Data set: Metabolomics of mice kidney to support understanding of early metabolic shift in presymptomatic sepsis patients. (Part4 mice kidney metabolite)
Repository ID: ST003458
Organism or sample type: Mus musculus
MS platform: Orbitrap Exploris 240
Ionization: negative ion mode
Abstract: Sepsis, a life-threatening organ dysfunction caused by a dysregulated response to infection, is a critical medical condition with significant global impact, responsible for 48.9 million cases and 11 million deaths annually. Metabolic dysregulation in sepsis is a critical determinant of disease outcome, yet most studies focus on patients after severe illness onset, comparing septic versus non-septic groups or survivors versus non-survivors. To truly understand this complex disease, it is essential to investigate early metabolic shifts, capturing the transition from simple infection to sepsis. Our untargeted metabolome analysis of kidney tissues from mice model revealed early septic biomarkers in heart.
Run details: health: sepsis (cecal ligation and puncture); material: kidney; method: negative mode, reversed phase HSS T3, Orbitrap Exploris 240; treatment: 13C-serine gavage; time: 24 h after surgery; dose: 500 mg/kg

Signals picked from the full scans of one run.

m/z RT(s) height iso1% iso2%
157.872 79 5.5e5 - -
245.044 79 4.5e5 - -
272.055 79 4.4e5 - -
87.009 79 4.2e5 - -
115.004 79 2.5e5 - -
180.034 79 2.0e5 - -
236.078 79 1.8e5 - -
323.060 79 1.7e5 - -
159.870 79 1.3e5 - -
117.019 79 1.0e5 - -
178.881 79 1.0e5 - -
307.085 79 9.9e4 - -
196.986 79 5.8e5 - -
216.994 79 5.0e5 - -
272.992 79 4.0e5 - -
244.142 79 3.5e5 - -
162.839 79 3.4e5 - -
160.842 79 3.3e5 - -
99.009 79 2.6e5 - -
198.983 79 2.0e5 - -
256.992 79 1.8e5 - -
237.934 79 1.7e5 - -
116.047 79 1.0e5 - -
395.096 80 3.9e5 - -
220.083 80 2.4e5 11 -
257.072 80 2.3e5 - -
283.939 80 1.8e5 - -
226.801 80 1.1e5 - -
425.107 80 1.0e5 - -
134.865 81 7.0e5 - -
232.931 81 6.5e5 13 -
284.947 81 6.0e5 9 7
279.945 81 5.8e5 - -
152.996 81 5.4e5 - -
188.942 81 4.9e5 17 -
191.020 81 3.7e5 - -
157.931 81 3.6e5 - -
233.078 81 3.1e5 - -
229.937 81 3.0e5 - -
361.011 81 2.8e5 - -
